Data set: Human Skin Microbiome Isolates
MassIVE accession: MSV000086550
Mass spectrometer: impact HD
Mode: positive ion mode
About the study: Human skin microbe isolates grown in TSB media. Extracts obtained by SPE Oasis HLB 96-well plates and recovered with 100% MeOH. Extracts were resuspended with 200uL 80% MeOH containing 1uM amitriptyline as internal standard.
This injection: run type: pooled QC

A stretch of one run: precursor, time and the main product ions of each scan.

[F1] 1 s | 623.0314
#,Peak m/z,Abundance
1,623.0317,10000
2,540.0037,9812
3,477.9855,3877
4,558.0146,3205
5,475.9896,2276
6,393.9635,2216
7,455.9827,1927
8,413.9705,1539
9,415.9661,1419
10,331.9441,1282
11,541.0069,1071
12,351.9510,955
13,289.9311,665
14,457.9796,588
15,353.9462,449
16,290.9150,439
17,287.9346,425
18,333.9398,393

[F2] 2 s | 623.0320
#,Peak m/z,Abundance
1,623.0311,10000
2,540.0037,9473
3,477.9854,3818
4,558.0153,3193
5,393.9633,2377
6,475.9890,2202
7,455.9828,1999
8,413.9706,1431
9,331.9436,1262
10,415.9663,1257
11,541.0057,1101
12,351.9508,954
13,289.9305,760
14,457.9783,653
15,290.9149,463
16,373.9572,463
17,353.9478,450
18,395.9604,427

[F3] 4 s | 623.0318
#,Peak m/z,Abundance
1,623.0314,10000
2,540.0038,9619
3,477.9850,3748
4,558.0150,3099
5,475.9896,2382
6,393.9632,2253
7,455.9827,1872
8,413.9701,1524
9,331.9434,1231
10,415.9665,1199
11,541.0059,1070
12,351.9502,900
13,289.9301,679
14,457.9790,631
15,395.9600,536
16,353.9470,497
17,290.9139,462
18,269.9232,457

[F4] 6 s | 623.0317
#,Peak m/z,Abundance
1,623.0314,10000
2,540.0040,8905
3,477.9854,3474
4,558.0154,2963
5,475.9898,2128
6,393.9641,2053
7,455.9832,1631
8,413.9702,1307
9,415.9664,1231
10,331.9436,1159
11,541.0063,963
12,351.9503,898
13,289.9314,656
14,457.9778,551
15,478.9828,429
16,329.9488,426
17,287.9349,410
18,269.9224,395

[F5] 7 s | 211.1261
#,Peak m/z,Abundance
1,154.0493,10000
2,138.1032,9009
3,70.0300,6519
4,211.1258,6104
5,114.0632,5264
6,183.1292,3992
7,98.0295,3740
8,86.0642,2537
9,122.9968,2097
10,134.9958,1509
11,155.0533,1509
12,111.9983,1500
13,92.9892,1398
14,127.0583,1359
15,130.9769,1234
16,153.0395,1234
17,155.1326,1139
18,166.1017,1084

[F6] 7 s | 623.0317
#,Peak m/z,Abundance
1,623.0317,10000
2,540.0042,9570
3,477.9855,3956
4,558.0150,3224
5,475.9892,2489
6,393.9637,2384
7,455.9829,2059
8,413.9706,1537
9,415.9663,1414
10,331.9443,1284
11,541.0061,1005
12,351.9512,866
13,289.9314,653
14,457.9794,635
15,291.9270,512
16,290.9152,480
17,373.9571,466
18,353.9480,447

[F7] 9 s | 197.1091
#,Peak m/z,Abundance
1,154.0493,10000
2,70.0298,5420
3,124.0850,4329
4,98.9440,3547
5,197.1088,3457
6,169.1097,3157
7,124.9925,2893
8,150.9455,2317
9,132.9323,1932
10,116.9568,1909
11,153.0423,1687
12,98.0295,1494
13,72.0461,1488
14,155.0550,1272
15,141.1137,1171
16,134.9702,919
17,120.9795,852
18,138.9930,792

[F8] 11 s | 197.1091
#,Peak m/z,Abundance
1,154.0498,10000
2,124.0848,4502
3,70.0307,4385
4,98.0297,4163
5,98.9447,3999
6,197.1092,3889
7,132.9321,3696
8,169.1120,3655
9,150.9442,3628
10,116.9571,2739
11,124.9929,2251
12,153.0426,1776
13,72.0469,1239
14,134.9713,1212
15,141.1140,1191
16,70.9226,1108
17,100.0487,929
18,72.9024,867

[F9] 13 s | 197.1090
#,Peak m/z,Abundance
1,150.9450,10000
2,132.9323,8584
3,98.9451,3101
4,72.9025,2573
5,124.9923,2408
6,168.9570,2090
7,116.9583,1913
8,154.0506,1833
9,70.9235,1631
10,142.9298,1560
11,155.9507,1501
12,173.9633,1376
13,114.9188,1220
14,124.0858,1178
15,70.0296,886
16,90.9156,880
17,155.0063,872
18,197.1096,854

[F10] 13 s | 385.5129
#,Peak m/z,Abundance
1,175.0236,10000
2,177.0227,1542
3,176.0252,1375
4,193.0357,1011
5,133.0089,884
6,191.0031,715
7,343.0853,500
8,151.0205,493
9,148.9895,416
10,130.9755,414
11,345.1212,355
12,195.0354,337
13,283.0157,260
14,304.9927,253
15,163.0227,242
16,298.9934,237
17,161.0060,228
18,345.0044,222

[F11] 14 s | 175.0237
#,Peak m/z,Abundance
1,118.9912,10000
2,137.0041,7842
3,100.9779,6958
4,133.0086,4531
5,102.9940,2576
6,121.0069,2440
7,151.0206,2289
8,114.9956,2235
9,82.9645,2010
10,119.9926,1622
11,84.9807,1373
12,175.0233,1365
13,138.0055,1155
14,101.9791,1132
15,110.9750,1098
16,139.0016,944
17,150.9448,887
18,134.0098,856

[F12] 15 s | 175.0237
#,Peak m/z,Abundance
1,118.9910,10000
2,137.0038,6333
3,100.9783,5762
4,133.0092,4395
5,114.9955,2439
6,102.9943,2220
7,121.0069,2037
8,151.0210,2000
9,84.9815,1422
10,132.9325,1387
11,134.0095,1355
12,82.9639,1267
13,175.0231,1265
14,90.8711,1246
15,119.9918,1202
16,101.9792,1086
17,150.9435,1027
18,96.9822,996
